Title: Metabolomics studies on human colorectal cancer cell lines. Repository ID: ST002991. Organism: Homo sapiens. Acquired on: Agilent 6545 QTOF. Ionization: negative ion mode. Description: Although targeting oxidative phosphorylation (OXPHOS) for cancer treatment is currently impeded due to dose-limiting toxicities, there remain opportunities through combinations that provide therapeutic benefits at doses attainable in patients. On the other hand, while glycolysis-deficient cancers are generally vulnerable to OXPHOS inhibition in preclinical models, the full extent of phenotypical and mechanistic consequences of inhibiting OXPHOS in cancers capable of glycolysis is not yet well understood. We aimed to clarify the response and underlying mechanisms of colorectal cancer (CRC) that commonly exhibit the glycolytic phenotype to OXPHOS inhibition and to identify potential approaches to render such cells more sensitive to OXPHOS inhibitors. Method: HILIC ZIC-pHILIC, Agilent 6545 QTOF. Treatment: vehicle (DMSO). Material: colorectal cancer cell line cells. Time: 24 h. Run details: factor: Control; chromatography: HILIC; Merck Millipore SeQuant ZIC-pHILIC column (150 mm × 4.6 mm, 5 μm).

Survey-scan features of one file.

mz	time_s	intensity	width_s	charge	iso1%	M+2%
115.016	898	2.2e4	30	-	-	-
71.014	899	1.4e4	27	-	-	-
352.098	906	1.1e4	32	-	-	-
352.098	918	1.2e4	25	-	-	-
352.076	919	2.6e4	48	-	-	-
165.040	921	6.6e4	16	-	-	-
165.055	922	3.2e4	16	-	-	-
154.947	923	4.6e4	46	-	-	-
313.930	923	1.4e4	46	-	-	-
173.957	923	1.3e4	48	-	-	-
308.097	929	3.7e4	21	1	15	4
308.117	929	1.7e4	20	-	-	-
215.032	935	5.1e4	17	1	9	-
215.050	935	2.6e4	17	1	8	36
217.029	937	1.8e4	18	-	-	-
172.830	937	1.2e4	34	-	-	-
417.095	939	1.9e4	204	-	-	-
435.083	942	1.6e4	43	-	-	-
208.934	942	1.4e5	31	-	-	-
289.068	942	1.4e4	17	-	-	-
210.931	943	5.8e4	31	-	-	-
210.949	943	3.0e4	30	-	-	-
209.934	943	1.5e4	30	-	-	-
208.950	944	7.1e4	31	-	-	-
286.931	944	3.0e4	36	-	-	-
346.055	944	2.3e4	18	-	-	-
955.969	946	8.6e4	29	1	21	36
232.942	947	3.2e4	56	-	-	-
288.927	947	1.4e4	37	-	-	-
80.917	947	1.1e4	25	-	-	-
286.911	948	6.2e4	36	-	-	-
288.908	948	2.8e4	34	-	-	-
232.924	948	6.5e4	57	-	-	-
346.871	948	1.1e4	32	-	-	-
233.924	949	1.0e4	57	-	-	-
170.833	950	1.4e4	34	-	-	-
168.836	951	1.0e4	34	-	-	-
291.065	952	1.6e4	19	1	9	-
225.083	953	2.2e4	18	-	-	-
223.068	956	1.2e5	18	-	-	-
223.086	956	5.9e4	18	-	-	-
225.065	956	4.2e4	18	-	-	-
540.051	961	1.8e4	18	1	21	-
187.108	963	2.3e4	22	-	-	-
662.100	963	2.1e4	18	1	29	-
187.091	965	4.6e4	22	-	-	-
195.050	965	1.3e4	43	-	-	-
165.055	967	1.4e4	16	-	-	-
313.930	969	1.6e4	22	-	-	-
292.891	972	1.5e4	21	-	-	-
174.957	972	1.4e4	24	-	-	-
154.947	973	7.7e4	23	-	-	-
171.021	973	1.6e4	20	-	-	-
136.951	973	1.1e4	20	-	-	-
155.947	974	1.1e4	20	-	-	-
172.973	975	8.2e4	24	-	-	-
172.958	975	1.7e5	23	-	-	-
136.937	975	2.3e4	24	-	-	-
173.957	975	1.9e4	24	-	-	-
318.095	976	2.3e4	18	1	12	5
318.116	976	1.1e4	18	-	-	-
173.974	976	1.1e4	20	-	-	-
154.962	977	3.8e4	23	-	-	-
171.006	977	3.4e4	18	-	-	-
292.036	982	1.5e4	11	-	-	-
61.989	983	4.6e4	52	-	-	-
292.015	983	3.1e4	15	1	16	9
249.028	984	4.4e5	248	-	-	-
118.051	985	3.0e5	23	-	-	-
298.114	985	1.0e5	18	1	14	-
165.019	985	8.1e4	18	-	-	-
173.045	985	1.1e4	17	-	-	-
118.064	985	1.5e5	23	-	-	-
298.134	985	5.4e4	18	1	11	-
165.037	985	4.0e4	33	-	-	-
61.999	985	2.5e4	52	-	-	-
337.905	985	1.1e4	112	-	-	-
74.035	985	1.1e4	22	-	-	-
121.029	986	4.1e4	19	1	11	-
74.025	986	2.3e4	24	-	-	-
121.043	986	2.2e4	18	1	10	-
215.032	988	1.7e4	33	-	-	-
242.051	988	1.3e4	40	-	-	-
560.874	991	1.8e4	82	-	-	-
188.056	992	6.8e4	14	1	11	-
231.062	992	2.4e4	13	1	11	-
188.072	993	3.2e4	14	1	16	-
161.045	994	8.8e4	21	-	-	-
635.141	994	2.5e4	14	-	-	-
367.105	994	1.8e4	44	1	19	-
350.039	994	1.3e4	24	-	-	-
361.006	994	1.1e4	24	-	-	-
272.088	994	5.5e4	17	1	13	-
304.060	994	2.4e4	16	-	-	-
679.104	994	1.5e4	17	-	-	-
231.081	994	1.2e4	13	-	-	-
321.087	994	1.0e4	17	-	-	-
161.060	995	4.2e4	21	1	8	-
613.159	995	1.8e4	11	1	29	-
306.076	996	2.7e6	17	1	9	4
306.119	996	3.7e5	8	-	-	-
328.058	996	4.3e4	20	1	13	6
272.107	996	2.7e4	17	-	-	-
328.079	996	2.2e4	14	-	-	-
143.047	996	1.6e4	18	-	-	-
305.044	996	1.1e4	14	-	-	-
261.072	996	1.1e4	14	-	-	-
307.098	996	1.3e5	17	-	-	-
304.081	996	1.2e4	16	-	-	-
657.122	998	1.4e4	15	-	-	-
288.065	998	1.1e4	18	-	-	-
113.024	1005	1.4e4	41	-	-	-
89.037	1006	1.0e4	37	-	-	-
88.041	1006	3.0e4	21	-	-	-
88.052	1007	1.5e4	22	-	-	-
179.056	1008	3.0e4	16	-	-	-
89.025	1008	1.9e4	39	-	-	-
71.014	1008	1.5e4	17	-	-	-
179.071	1008	1.4e4	16	-	-	-
78.960	1011	3.1e4	17	-	-	-
95.962	1011	1.5e4	18	-	-	-
96.982	1012	3.1e4	20	-	-	-
96.970	1013	5.2e4	18	-	-	-
182.074	1014	1.0e4	18	-	-	-
78.970	1015	1.6e4	19	-	-	-
244.058	1015	2.2e4	18	-	-	-
182.059	1016	1.8e4	19	-	-	-
177.056	1016	1.2e4	19	1	11	-
148.050	1017	1.2e4	19	1	11	-
177.040	1017	2.3e4	18	1	13	-
146.046	1019	1.7e6	18	1	4	-
102.069	1019	6.8e4	19	-	-	-
326.108	1019	2.0e4	11	-	-	-
128.035	1021	9.4e4	20	-	-	-
128.049	1021	4.8e4	20	1	8	-
147.064	1021	3.9e4	19	-	-	-
146.067	1021	4.2e5	11	-	-	-
102.056	1021	1.3e5	19	1	6	-
315.080	1021	9.9e3	13	1	14	-
174.040	1023	5.6e4	14	-	-	-
326.120	1023	1.7e4	3	-	-	-
174.057	1023	2.8e4	14	-	-	-
314.096	1025	1.1e4	14	-	-	-
168.028	1025	1.0e4	18	-	-	-
127.051	1029	4.7e4	19	-	-	-
325.124	1029	9.5e4	20	-	-	-
313.112	1029	1.6e4	14	-	-	-
325.145	1030	5.0e4	16	-	-	-
127.065	1030	2.4e4	19	-	-	-
145.061	1031	1.0e6	14	-	-	-
108.013	1031	1.5e4	22	-	-	-
167.044	1031	1.4e4	21	-	-	-
147.030	1031	1.0e4	24	-	-	-
101.072	1031	1.0e4	16	-	-	-
145.077	1031	3.9e5	19	-	-	-
426.020	1031	2.7e4	18	1	15	5
426.042	1031	1.4e4	17	-	-	-
319.026	1032	1.3e4	22	-	-	-
292.058	1038	1.5e4	14	1	15	9
126.016	1038	2.0e4	18	-	-	-
304.089	1039	1.3e4	16	-	-	-
124.007	1040	1.1e6	20	-	-	-
124.021	1040	4.1e5	23	-	-	-
126.004	1040	3.7e4	23	1	5	-
304.069	1040	2.6e4	16	1	14	-
79.958	1042	7.5e4	22	-	-	-
79.968	1042	3.7e4	22	-	-	-
125.010	1043	2.6e4	21	-	-	-
125.023	1044	1.3e4	22	-	-	-
1045.006	1044	1.3e4	25	1	26	-
132.030	1045	1.2e5	18	1	6	1
88.040	1045	3.3e4	18	1	8	-
271.003	1046	1.5e4	17	1	11	-
132.044	1046	6.5e4	18	-	-	-
88.052	1047	1.6e4	18	-	-	-
375.949	1047	1.1e4	16	-	-	-
606.074	1051	9.5e4	19	1	20	6
628.056	1052	1.5e4	19	1	23	10
147.030	1063	1.0e4	18	-	-	-
214.048	1066	1.7e4	18	-	-	-
117.032	1067	1.5e4	17	-	-	-
117.019	1067	3.0e4	18	-	-	-
334.895	1075	1.1e4	85	-	-	-
294.903	1075	1.4e4	100	-	-	-
188.939	1077	1.7e4	91	-	-	-
228.931	1077	1.2e4	97	-	-	-
104.035	1082	5.8e4	19	-	-	-
104.048	1084	2.9e4	19	1	5	-
122.967	1084	2.8e4	84	-	-	-
122.981	1084	1.4e4	75	-	-	-
400.868	1088	1.2e4	70	-	-	-
78.959	1103	1.0e4	14	-	-	-
506.012	1106	1.3e4	7	-	-	-
505.988	1107	2.7e4	18	1	16	-
506.012	1111	1.2e4	6	-	-	-
133.028	1122	2.0e5	18	1	5	-
115.003	1122	9.5e4	18	-	-	-
133.014	1123	4.0e5	19	1	5	-
115.016	1123	4.2e4	19	1	7	-
89.024	1123	2.3e4	19	-	-	-
89.036	1124	1.2e4	19	-	-	-
71.014	1125	2.1e4	18	-	-	-
71.024	1125	1.0e4	18	-	-	-
565.048	1132	1.0e4	18	-	-	-
174.957	1155	1.2e4	67	-	-	-
154.947	1157	9.0e4	75	-	-	-
155.947	1157	1.1e4	70	-	-	-
232.942	1158	2.5e4	66	-	-	-
173.957	1158	1.6e4	70	-	-	-
136.951	1159	1.0e4	70	-	-	-
154.962	1159	4.8e4	72	-	-	-
136.937	1159	2.3e4	68	-	-	-
292.891	1159	1.2e4	51	-	-	-
232.924	1162	5.0e4	65	-	-	-
172.958	1165	1.4e5	78	-	-	-
172.973	1165	6.7e4	74	-	-	-
61.989	1178	1.1e4	32	-	-	-
161.045	1178	1.8e4	19	-	-	-
87.009	1178	1.2e4	20	-	-	-
179.056	1179	3.5e5	20	1	7	2
179.071	1180	1.8e5	20	1	7	2
160.965	1219	1.1e4	93	-	-	-
61.003	1228	1.7e4	109	-	-	-
154.915	1231	1.3e4	68	-	-	-
60.993	1239	3.3e4	108	-	-	-
116.959	1240	1.5e4	91	-	-	-
236.861	1243	1.8e4	70	-	-	-
191.036	1244	1.9e4	19	-	-	-
191.019	1246	3.7e4	19	1	10	-
249.028	1252	3.5e5	7	-	-	-
160.949	1255	2.1e4	95	-	-	-
249.028	1299	3.9e5	76	-	-	-
288.949	1364	1.1e4	131	-	-	-
352.076	1367	1.5e4	117	-	-	-
233.924	1372	1.1e4	130	-	-	-
172.973	1386	9.2e4	163	-	-	-
136.937	1397	2.8e4	162	-	-	-
154.962	1399	6.0e4	170	-	-	-
154.947	1399	1.2e5	165	-	-	-
232.924	1399	6.2e4	145	-	-	-
173.973	1399	1.2e4	146	-	-	-
173.957	1403	2.2e4	159	-	-	-
417.095	1405	1.2e4	95	-	-	-
292.891	1407	1.8e4	129	-	-	-
136.951	1407	1.4e4	156	-	-	-
232.943	1408	3.1e4	145	-	-	-
172.958	1410	1.9e5	162	-	-	-
155.947	1412	1.4e4	162	-	-	-
174.957	1414	1.7e4	151	-	-	-
198.954	1420	1.3e4	567	-	-	-
96.979	1435	1.0e4	122	-	-	-
350.860	1437	1.4e4	57	-	-	-
417.095	1449	1.0e4	9	-	-	-
99.926	1449	2.2e4	59	-	-	-
274.883	1449	1.1e4	55	-	-	-
99.938	1450	1.1e4	61	-	-	-
117.928	1451	1.6e4	57	-	-	-
192.911	1453	1.9e4	64	-	-	-
272.902	1454	3.9e4	62	-	-	-
116.928	1455	1.3e5	57	-	-	-
272.883	1455	8.0e4	65	1	22	-
194.922	1456	1.8e5	63	-	-	-
196.906	1456	2.7e4	62	-	-	-
176.895	1456	4.7e4	62	-	-	-
176.912	1456	2.2e4	64	-	-	-
195.905	1457	5.8e4	63	-	-	-
194.906	1458	3.5e5	65	-	-	-
116.941	1458	6.1e4	57	-	-	-
195.922	1460	3.0e4	59	-	-	-
198.954	1474	1.2e4	10	-	-	-
417.096	1490	1.4e4	11	-	-	-
198.954	1490	1.0e4	12	-	-	-
435.106	1495	1.6e4	8	-	-	-
417.096	1502	1.3e4	8	1	30	-
435.106	1504	1.5e4	14	-	-	-
484.902	1506	2.5e4	8	-	-	-
484.902	1532	3.1e4	24	-	-	-
191.019	1545	1.3e4	154	-	-	-
484.903	1554	3.5e4	18	-	-	-
328.924	1558	2.5e4	143	-	-	-
328.944	1570	1.2e4	153	-	-	-
588.854	1587	1.2e4	122	-	-	-
198.954	1587	1.2e4	11	-	-	-
417.096	1598	1.4e4	73	-	-	-
198.959	1598	1.0e4	13	-	-	-
232.926	1601	1.1e4	30	-	-	-
435.105	1605	2.5e4	91	-	-	-
253.018	1610	1.1e4	135	-	-	-
164.035	1620	1.4e4	193	-	-	-
484.902	1621	5.6e4	68	-	-	-
486.879	1621	2.7e4	141	-	-	-
417.095	1626	1.4e4	10	-	-	-
388.913	1627	1.4e4	78	-	-	-
198.959	1628	1.2e4	22	-	-	-
564.856	1633	1.0e4	117	-	-	-
198.954	1635	1.1e4	16	-	-	-
466.868	1637	1.6e4	141	1	31	-
417.096	1637	1.3e4	4	-	-	-
408.902	1638	4.9e4	177	-	-	-
388.891	1642	2.9e4	171	-	-	-
252.034	1643	2.7e4	191	-	-	-
484.902	1647	6.3e4	20	-	-	-
406.901	1648	2.8e5	181	-	-	-
485.880	1648	3.1e4	140	-	-	-
563.857	1648	1.1e4	118	-	-	-
484.879	1650	1.2e5	140	-	-	-
407.903	1650	5.8e4	183	-	-	-
252.015	1650	5.2e4	196	-	-	-
436.087	1650	1.4e4	141	-	-	-
406.923	1653	1.5e5	180	-	-	-
484.902	1654	6.0e4	23	-	-	-
562.857	1654	3.5e4	118	-	-	-
435.105	1654	2.8e4	74	1	28	-
388.913	1654	1.3e4	26	-	-	-
407.925	1656	3.0e4	6	-	-	-
198.954	1656	1.1e4	11	-	-	-
198.958	1658	1.1e4	20	-	-	-
198.954	1663	1.0e4	6	-	-	-
417.096	1664	1.5e4	79	-	-	-
435.083	1665	5.4e4	146	-	-	-
237.124	1671	5.7e4	95	-	-	-
239.139	1671	2.0e4	135	-	-	-
411.091	1675	2.9e4	70	-	-	-
237.143	1677	2.8e4	99	1	17	-
292.911	1686	1.1e4	10	-	-	-
239.157	1687	1.0e4	130	-	-	-
154.947	1712	1.3e5	53	-	-	-
173.957	1713	2.6e4	53	-	-	-
156.946	1714	1.1e4	52	-	-	-
136.937	1715	3.5e4	53	-	-	-
172.973	1716	1.2e5	47	1	11	-
136.951	1716	1.6e4	53	-	-	-
172.958	1717	2.4e5	53	-	-	-
155.947	1717	1.4e4	47	-	-	-
154.962	1717	7.2e4	49	-	-	-
174.958	1719	1.8e4	49	-	-	-
116.928	1723	1.9e4	4	-	-	-
194.905	1724	1.3e5	4	-	-	-
406.900	1724	7.3e4	3	1	21	15
194.922	1724	6.2e4	3	1	16	11
144.045	1724	5.9e4	4	1	12	-
188.035	1724	5.8e4	4	1	17	-
272.882	1724	4.0e4	6	1	21	44
406.922	1724	3.5e4	3	-	-	-
188.051	1724	3.1e4	3	-	-	-
144.060	1724	2.9e4	4	-	-	-
170.996	1724	2.3e4	4	-	-	-
238.978	1724	2.1e4	5	-	-	-
195.905	1724	2.1e4	4	-	-	-
288.973	1724	2.1e4	4	-	-	-
272.903	1724	2.0e4	6	-	-	-
223.170	1724	1.8e4	4	1	24	-
176.895	1724	1.6e4	3	-	-	-
130.992	1724	1.5e4	5	-	-	-
293.175	1724	1.4e4	9	1	19	-
267.159	1724	1.4e4	5	1	31	-
180.989	1724	1.3e4	5	-	-	-
188.981	1724	1.2e4	4	-	-	-
171.012	1724	1.1e4	4	-	-	-
196.904	1724	1.1e4	7	-	-	-
288.993	1724	1.1e4	3	-	-	-
240.160	1724	1.0e4	5	-	-	-
350.858	1724	1.0e4	4	1	30	-
484.878	1725	4.9e4	5	1	26	21
562.858	1725	2.5e4	5	1	28	27
484.901	1725	2.4e4	5	-	-	-
230.986	1725	2.1e4	5	-	-	-
338.971	1725	1.1e4	5	-	-	-
231.004	1725	1.1e4	6	-	-	-
94.981	1725	3.1e5	41	-	-	-
336.897	1725	2.2e5	4	1	23	15
474.840	1725	2.1e5	4	1	33	24
396.863	1725	2.0e5	4	1	29	21
94.993	1725	1.7e5	51	-	-	-
414.877	1725	1.1e5	4	1	29	20
336.917	1725	1.1e5	4	-	-	-
396.886	1725	1.1e5	4	1	29	-
474.864	1725	1.1e5	4	-	-	-
456.831	1725	5.5e4	4	1	34	26
335.900	1725	5.3e4	4	-	-	-
473.846	1725	5.0e4	4	-	-	-
534.809	1725	5.0e4	4	1	36	30
395.867	1725	4.8e4	4	-	-	-
352.857	1725	3.8e4	5	1	25	21
456.854	1725	2.9e4	5	-	-	-
552.819	1725	2.8e4	4	1	39	32
413.878	1725	2.8e4	4	-	-	-
395.889	1725	2.3e4	4	-	-	-
492.853	1725	2.3e4	4	1	34	26
412.825	1725	2.2e4	5	-	-	-
570.834	1725	1.9e4	5	1	39	33
588.848	1725	1.9e4	5	1	42	35
95.980	1725	1.8e4	6	-	-	-
96.977	1725	1.7e4	11	-	-	-
234.923	1725	1.4e4	5	-	-	-
510.868	1725	1.3e4	5	1	36	26
455.835	1725	1.3e4	5	-	-	-
533.812	1725	1.2e4	4	-	-	-
640.831	1725	1.1e4	5	1	36	36
490.800	1725	1.0e4	4	1	39	34
